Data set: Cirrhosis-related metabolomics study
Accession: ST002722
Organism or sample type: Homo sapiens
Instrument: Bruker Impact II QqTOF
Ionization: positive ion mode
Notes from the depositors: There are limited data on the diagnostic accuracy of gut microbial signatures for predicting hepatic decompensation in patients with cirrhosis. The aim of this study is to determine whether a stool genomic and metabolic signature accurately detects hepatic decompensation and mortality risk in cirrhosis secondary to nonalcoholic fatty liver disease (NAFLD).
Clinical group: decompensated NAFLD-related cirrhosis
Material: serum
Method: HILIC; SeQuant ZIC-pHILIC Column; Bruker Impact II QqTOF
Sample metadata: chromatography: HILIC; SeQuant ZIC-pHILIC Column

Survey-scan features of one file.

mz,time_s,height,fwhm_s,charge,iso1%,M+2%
132.107,1677,6.1e2,7,-,-,-
81.035,1677,4.4e2,4,-,-,-
338.352,1679,8.9e2,3,-,-,-
175.154,1680,6.0e2,4,-,-,-
329.015,1682,6.5e2,6,-,-,-
111.121,1682,5.6e2,22,-,-,-
432.246,1682,5.5e2,7,-,-,-
221.124,1682,5.4e2,12,-,-,-
222.152,1682,4.5e2,7,-,-,-
183.144,1683,4.6e2,5,-,-,-
226.187,1683,7.4e2,11,-,-,-
95.090,1683,6.1e2,4,-,-,-
131.123,1684,5.4e2,12,-,-,-
663.466,1684,4.6e2,1,-,-,-
107.972,1684,1.2e3,28,-,-,-
125.076,1687,4.3e2,5,-,-,-
244.197,1688,7.3e2,30,-,-,-
313.150,1689,8.0e2,6,-,-,-
311.208,1690,8.4e2,30,-,-,-
329.012,1691,6.6e2,19,-,-,-
111.122,1692,5.8e2,7,-,-,-
226.187,1693,8.0e2,22,-,-,-
111.121,1695,5.5e2,3,-,-,-
175.154,1695,5.1e2,7,-,-,-
663.463,1696,6.0e2,11,-,-,-
205.092,1696,8.1e2,10,-,-,-
222.153,1697,5.7e2,7,-,-,-
115.117,1698,1.0e3,9,-,-,-
294.213,1700,5.3e2,5,-,-,-
86.100,1700,4.0e2,3,-,-,-
229.187,1700,7.5e2,20,-,-,-
200.171,1701,1.5e3,67,-,-,-
111.121,1701,4.6e2,4,-,-,-
175.155,1701,5.6e2,2,-,-,-
131.123,1701,5.1e2,5,-,-,-
183.144,1702,5.9e2,3,-,-,-
116.076,1702,5.9e2,6,-,-,-
428.285,1702,5.1e2,2,-,-,-
246.213,1711,1.9e3,32,-,-,-
90.059,1712,7.4e2,15,-,-,-
616.194,1712,4.6e2,5,-,-,-
315.239,1712,1.5e3,44,-,-,-
338.349,1712,1.4e3,12,1,36,-
311.208,1715,1.5e3,13,-,-,-
496.350,1715,6.7e2,6,-,-,-
86.101,1715,6.7e2,5,-,-,-
268.022,1715,7.0e2,22,-,-,-
393.249,1716,4.6e2,3,-,-,-
122.086,1716,6.3e2,13,-,-,-
628.387,1717,4.9e2,4,-,-,-
663.465,1718,6.5e2,11,-,-,-
128.075,1718,6.2e2,4,-,-,-
121.127,1720,6.4e2,5,-,-,-
86.101,1721,5.9e2,7,-,-,-
496.350,1722,5.9e2,9,-,-,-
338.347,1723,9.4e2,7,-,-,-
758.583,1724,6.4e2,20,-,-,-
103.117,1725,9.2e2,16,-,-,-
115.117,1725,8.5e2,35,-,-,-
122.086,1725,5.2e2,3,-,-,-
416.223,1725,4.3e2,6,-,-,-
338.351,1729,1.0e3,5,-,-,-
107.971,1729,8.1e2,7,-,-,-
186.958,1729,7.4e2,16,-,-,-
409.930,1730,6.9e2,8,-,-,-
90.059,1730,6.3e2,4,-,-,-
166.972,1730,4.4e2,9,-,-,-
79.079,1730,9.3e2,8,-,-,-
211.175,1730,6.0e2,5,-,-,-
433.249,1730,3.7e2,6,-,-,-
681.490,1731,7.4e2,11,-,-,-
415.217,1732,1.0e3,6,-,-,-
164.976,1734,1.5e3,17,-,-,-
329.218,1735,4.5e2,3,-,-,-
387.948,1735,7.3e2,22,-,-,-
112.969,1736,5.6e2,6,-,-,-
250.184,1736,4.2e2,4,-,-,-
126.060,1740,6.4e2,4,-,-,-
393.248,1742,6.2e2,6,-,-,-
79.079,1742,5.8e2,6,-,-,-
294.959,1743,1.3e3,39,-,-,-
200.171,1743,5.3e2,6,-,-,-
758.573,1743,5.1e2,3,-,-,-
250.185,1743,4.8e2,2,-,-,-
90.059,1744,7.6e2,10,-,-,-
268.021,1745,5.9e2,13,-,-,-
628.386,1745,4.3e2,5,-,-,-
211.175,1746,5.6e2,6,-,-,-
128.076,1746,5.2e2,8,-,-,-
229.205,1746,7.2e2,32,-,-,-
338.349,1747,1.1e3,22,-,-,-
111.060,1747,4.7e2,8,-,-,-
522.959,1749,8.5e2,25,-,-,-
195.129,1751,4.9e2,18,-,-,-
151.102,1751,4.0e2,4,-,-,-
663.467,1752,7.7e2,6,-,-,-
122.101,1752,6.3e2,7,-,-,-
329.219,1752,3.7e2,3,-,-,-
433.245,1753,3.8e2,8,-,-,-
758.579,1755,7.3e2,13,-,-,-
250.185,1757,5.7e2,12,-,-,-
128.075,1758,5.9e2,6,-,-,-
211.176,1758,6.6e2,17,-,-,-
135.107,1758,4.4e2,7,-,-,-
90.059,1762,7.4e2,10,-,-,-
311.208,1762,1.1e3,45,-,-,-
663.464,1762,7.5e2,19,-,-,-
251.997,1762,4.9e2,3,-,-,-
151.102,1763,6.4e2,14,-,-,-
107.972,1763,5.9e2,6,-,-,-
331.295,1763,5.1e2,6,-,-,-
125.076,1764,7.6e2,17,-,-,-
758.585,1764,5.5e2,6,-,-,-
522.960,1764,9.8e2,72,-,-,-
403.096,1764,5.1e2,5,-,-,-
340.043,1768,3.8e2,6,-,-,-
229.205,1769,7.2e2,7,-,-,-
107.971,1769,6.9e2,5,-,-,-
200.171,1770,6.3e2,18,-,-,-
496.347,1770,5.5e2,7,-,-,-
250.186,1771,5.9e2,6,-,-,-
212.104,1771,4.7e2,4,-,-,-
135.107,1771,7.2e2,4,-,-,-
329.220,1771,6.4e2,6,-,-,-
313.148,1773,9.2e2,4,-,-,-
416.227,1773,6.2e2,7,-,-,-
368.073,1773,3.7e2,5,-,-,-
311.208,1773,1.1e3,32,-,-,-
681.494,1773,1.1e3,45,-,-,-
340.042,1773,4.0e2,5,-,-,-
758.581,1774,5.3e2,5,-,-,-
496.350,1776,5.3e2,3,-,-,-
79.079,1777,8.1e2,55,-,-,-
121.127,1780,1.0e3,19,-,-,-
229.206,1780,8.0e2,54,-,-,-
268.022,1783,6.6e2,27,-,-,-
135.107,1784,6.6e2,8,-,-,-
107.972,1785,6.1e2,18,-,-,-
103.116,1786,1.0e3,22,-,-,-
211.175,1788,7.0e2,15,-,-,-
329.221,1789,4.0e2,3,-,-,-
250.185,1790,6.2e2,4,-,-,-
663.467,1791,7.7e2,33,-,-,-
104.075,1793,8.1e2,14,-,-,-
205.093,1793,8.8e2,26,-,-,-
147.119,1793,3.9e2,3,-,-,-
433.253,1795,5.7e2,6,-,-,-
420.342,1796,6.5e2,16,-,-,-
272.977,1797,2.3e3,94,-,-,-
200.171,1797,5.3e2,12,-,-,-
250.184,1797,6.2e2,6,-,-,-
331.293,1799,4.6e2,12,-,-,-
136.067,1801,5.5e2,25,-,-,-
115.076,1801,4.3e2,4,-,-,-
433.246,1801,4.6e2,6,-,-,-
758.582,1802,5.2e2,32,-,-,-
114.097,1802,5.2e2,16,-,-,-
368.073,1802,4.0e2,3,-,-,-
126.061,1803,5.9e2,9,-,-,-
107.972,1803,4.6e2,14,-,-,-
339.354,1803,5.8e2,10,-,-,-
311.302,1804,4.7e2,9,-,-,-
340.043,1805,4.2e2,9,-,-,-
146.085,1806,4.4e2,6,-,-,-
150.097,1806,5.3e2,11,-,-,-
130.092,1808,5.8e2,10,-,-,-
496.349,1812,5.2e2,13,-,-,-
433.253,1813,6.1e2,5,-,-,-
329.219,1813,4.6e2,8,-,-,-
113.065,1814,6.8e2,6,-,-,-
368.075,1814,5.4e2,7,-,-,-
403.099,1816,5.0e2,8,-,-,-
91.059,1819,6.3e2,10,-,-,-
628.383,1819,5.3e2,22,-,-,-
664.472,1819,4.7e2,23,-,-,-
109.081,1819,4.7e2,8,-,-,-
211.175,1823,7.3e2,26,-,-,-
331.292,1823,7.3e2,15,-,-,-
339.354,1824,5.7e2,7,-,-,-
364.055,1825,3.9e2,5,-,-,-
403.105,1827,6.5e2,9,-,-,-
420.337,1827,5.5e2,7,-,-,-
359.322,1828,6.2e2,27,-,-,-
191.170,1829,2.2e3,101,-,-,-
152.087,1829,5.7e2,5,-,-,-
297.286,1829,8.3e2,37,-,-,-
251.994,1829,5.1e2,4,-,-,-
147.118,1829,5.0e2,5,-,-,-
102.132,1830,7.4e2,11,-,-,-
297.249,1830,6.6e2,23,-,-,-
339.349,1830,5.6e2,8,-,-,-
241.010,1831,1.4e3,176,-,-,-
136.067,1831,7.0e2,21,-,-,-
126.060,1831,5.8e2,19,-,-,-
329.218,1833,5.1e2,10,-,-,-
758.582,1833,5.8e2,9,-,-,-
144.107,1833,5.3e2,19,-,-,-
213.156,1833,3.8e2,8,-,-,-
723.949,1836,5.5e2,9,-,-,-
115.117,1839,1.2e3,58,-,-,-
420.339,1839,6.9e2,7,-,-,-
628.387,1839,5.0e2,14,-,-,-
403.100,1840,1.1e3,20,-,-,-
339.353,1840,5.6e2,17,-,-,-
368.075,1841,7.9e2,99,-,-,-
269.219,1841,5.0e2,6,-,-,-
91.058,1842,6.7e2,15,-,-,-
200.171,1842,5.9e2,15,-,-,-
145.139,1842,5.6e2,19,-,-,-
113.065,1843,5.9e2,23,-,-,-
382.091,1843,5.9e2,23,-,-,-
124.092,1843,5.6e2,11,-,-,-
163.139,1843,5.6e2,7,-,-,-
119.092,1844,6.5e2,9,-,-,-
241.186,1844,5.0e2,9,-,-,-
152.089,1844,3.7e2,8,-,-,-
723.947,1845,6.9e2,31,-,-,-
115.076,1845,6.5e2,11,-,-,-
210.093,1845,4.9e2,21,-,-,-
347.205,1845,4.8e2,9,-,-,-
229.205,1845,7.4e2,50,-,-,-
420.341,1845,7.3e2,20,-,-,-
239.154,1845,4.8e2,12,-,-,-
391.296,1847,5.3e2,6,-,-,-
364.056,1847,5.7e2,14,-,-,-
696.939,1849,7.5e2,44,-,-,-
329.219,1849,6.0e2,10,-,-,-
102.132,1849,5.5e2,7,-,-,-
141.118,1849,4.7e2,9,-,-,-
128.076,1849,9.0e2,15,-,-,-
403.101,1851,1.1e3,49,-,-,-
331.290,1853,7.1e2,15,-,-,-
101.064,1853,5.1e2,18,-,-,-
344.235,1853,4.1e2,6,-,-,-
433.249,1854,7.4e2,24,-,-,-
283.234,1854,4.9e2,7,-,-,-
123.060,1855,5.1e2,21,-,-,-
255.202,1855,6.9e2,6,-,-,-
251.995,1856,6.0e2,8,-,-,-
664.462,1856,4.9e2,7,-,-,-
115.075,1857,4.4e2,10,-,-,-
91.059,1857,7.6e2,14,-,-,-
561.318,1857,5.0e2,6,-,-,-
311.207,1858,8.6e2,57,-,-,-
119.093,1858,4.8e2,5,-,-,-
73.069,1858,4.8e2,4,-,-,-
758.579,1859,4.4e2,11,-,-,-
150.097,1860,1.3e3,71,-,-,-
115.091,1861,5.7e2,15,-,-,-
102.132,1861,4.2e2,9,-,-,-
124.092,1863,7.1e2,15,-,-,-
147.119,1863,5.4e2,8,-,-,-
664.470,1863,5.2e2,6,-,-,-
696.937,1863,8.2e2,34,-,-,-
141.119,1864,5.3e2,14,-,-,-
325.318,1866,8.1e2,47,-,-,-
210.094,1866,6.3e2,18,-,-,-
229.205,1867,7.4e2,50,-,-,-
213.154,1867,4.8e2,11,-,-,-
311.210,1869,7.8e2,9,-,-,-
420.340,1869,7.8e2,11,-,-,-
345.213,1869,4.5e2,10,-,-,-
136.081,1869,4.4e2,8,-,-,-
229.208,1869,6.4e2,9,-,-,-
200.172,1869,5.2e2,5,-,-,-
309.236,1869,5.2e2,9,-,-,-
159.071,1871,5.1e2,14,-,-,-
268.021,1872,1.1e3,56,-,-,-
91.059,1872,6.8e2,24,-,-,-
340.043,1872,6.8e2,39,-,-,-
339.353,1872,5.9e2,16,-,-,-
329.219,1872,5.5e2,23,-,-,-
311.265,1873,6.2e2,29,-,-,-
382.090,1873,5.4e2,10,-,-,-
353.348,1873,3.6e2,9,-,-,-
314.277,1874,5.0e2,13,-,-,-
244.198,1874,4.3e2,5,-,-,-
241.186,1875,4.5e2,6,-,-,-
419.327,1876,4.3e2,7,-,-,-
339.337,1877,6.0e2,12,-,-,-
153.072,1877,5.8e2,13,-,-,-
216.131,1877,3.7e2,10,-,-,-
344.235,1877,5.2e2,9,-,-,-
664.464,1877,4.9e2,13,-,-,-
163.139,1879,6.1e2,15,-,-,-
152.087,1879,4.6e2,7,-,-,-
561.319,1879,4.5e2,9,-,-,-
388.263,1879,3.7e2,7,-,-,-
663.468,1879,1.0e3,6,-,-,-
73.068,1879,5.7e2,18,-,-,-
281.254,1879,4.0e2,5,-,-,-
102.133,1879,3.9e2,5,-,-,-
272.977,1880,4.9e2,10,-,-,-
325.316,1881,9.0e2,16,-,-,-
255.202,1881,8.1e2,21,-,-,-
115.076,1881,7.9e2,32,-,-,-
251.993,1881,5.5e2,11,-,-,-
147.119,1881,5.8e2,5,-,-,-
376.350,1881,5.6e2,26,-,-,-
229.205,1882,7.6e2,23,-,-,-
420.337,1882,7.3e2,63,-,-,-
391.293,1882,6.1e2,22,-,-,-
115.092,1882,5.9e2,7,-,-,-
345.214,1882,5.3e2,5,-,-,-
681.494,1884,1.5e3,86,-,-,-
251.193,1884,5.9e2,8,-,-,-
199.176,1884,4.1e2,6,-,-,-
269.254,1884,1.2e3,47,-,-,-
723.946,1884,6.7e2,31,-,-,-
286.244,1884,5.4e2,6,-,-,-
141.118,1884,5.3e2,20,-,-,-
162.083,1884,4.8e2,5,-,-,-
311.266,1885,5.1e2,15,-,-,-
325.319,1888,1.3e3,8,-,-,-
172.140,1890,5.6e2,17,-,-,-
368.078,1890,5.5e2,11,-,-,-
255.239,1890,7.9e2,62,-,-,-
159.071,1890,6.3e2,10,-,-,-
244.198,1890,5.0e2,15,-,-,-
272.976,1892,4.9e2,14,-,-,-
171.107,1892,4.0e2,13,-,-,-
147.119,1892,6.7e2,44,-,-,-
345.216,1895,5.3e2,4,-,-,-
325.278,1895,4.3e2,6,-,-,-
153.071,1895,6.5e2,13,-,-,-
382.092,1895,5.6e2,14,-,-,-
314.154,1895,4.7e2,4,-,-,-
216.132,1896,6.2e2,11,-,-,-
419.325,1896,5.2e2,15,-,-,-
102.132,1896,6.2e2,13,-,-,-
391.289,1898,7.1e2,7,-,-,-
281.254,1898,5.6e2,15,-,-,-
286.244,1898,5.4e2,7,-,-,-
137.076,1898,4.7e2,9,-,-,-
241.186,1900,7.3e2,24,-,-,-
126.060,1901,8.8e2,68,-,-,-
311.264,1901,6.2e2,15,-,-,-
145.139,1901,9.3e2,105,-,-,-
185.159,1901,6.8e2,8,-,-,-
309.288,1901,4.4e2,9,-,-,-
183.144,1901,3.8e2,9,-,-,-
283.234,1903,8.5e2,53,-,-,-
227.169,1903,6.6e2,12,-,-,-
133.110,1903,5.5e2,15,-,-,-
299.266,1903,4.9e2,8,-,-,-
269.221,1903,9.3e2,14,-,-,-
213.156,1903,7.1e2,9,-,-,-
199.103,1905,4.5e2,10,-,-,-
211.176,1907,7.5e2,53,-,-,-
339.333,1907,7.3e2,14,-,-,-
124.092,1907,7.0e2,32,-,-,-
227.208,1907,5.8e2,29,-,-,-
309.236,1907,5.7e2,8,-,-,-
696.945,1907,5.2e2,14,-,-,-
297.253,1909,9.2e2,8,-,-,-
376.350,1910,7.9e2,30,-,-,-
345.214,1910,5.3e2,19,-,-,-
297.286,1910,1.6e3,74,1,25,-
364.055,1910,7.8e2,64,-,-,-
723.949,1910,7.4e2,10,-,-,-
89.063,1910,4.7e2,7,-,-,-
328.291,1910,4.2e2,11,-,-,-
339.352,1912,9.8e2,24,-,-,-
241.223,1912,7.2e2,11,-,-,-
696.935,1912,6.5e2,60,-,-,-
216.129,1912,5.8e2,12,-,-,-
279.237,1912,4.7e2,17,-,-,-
314.313,1912,4.0e2,7,-,-,-
403.101,1913,9.2e2,119,-,-,-
171.108,1913,7.1e2,9,-,-,-
155.112,1913,6.2e2,26,-,-,-
329.218,1913,5.8e2,15,-,-,-
325.283,1913,5.4e2,8,-,-,-
240.060,1913,5.0e2,5,-,-,-
73.069,1915,5.6e2,19,-,-,-
664.467,1915,5.3e2,24,-,-,-
144.988,1915,5.8e2,8,-,-,-
251.193,1916,7.2e2,45,-,-,-
300.260,1916,6.9e2,12,-,-,-
137.076,1916,5.0e2,17,-,-,-
342.309,1916,4.7e2,7,-,-,-
113.065,1916,8.4e2,90,-,-,-
347.205,1916,5.3e2,17,-,-,-
239.208,1916,5.3e2,8,-,-,-
382.090,1918,5.8e2,19,-,-,-
348.319,1918,4.3e2,5,-,-,-
157.092,1918,3.8e2,10,-,-,-
154.067,1918,8.3e2,34,-,-,-
141.119,1918,6.6e2,18,-,-,-
163.138,1918,6.6e2,23,-,-,-
561.321,1918,4.6e2,7,-,-,-
281.254,1919,6.3e2,8,-,-,-
100.080,1919,4.5e2,10,-,-,-
171.108,1920,4.9e2,5,-,-,-
227.173,1922,7.3e2,11,-,-,-
758.587,1922,5.6e2,10,-,-,-
181.078,1922,5.5e2,9,-,-,-
119.092,1922,7.6e2,67,-,-,-
213.155,1925,7.3e2,13,-,-,-
359.324,1925,1.0e3,37,-,-,-
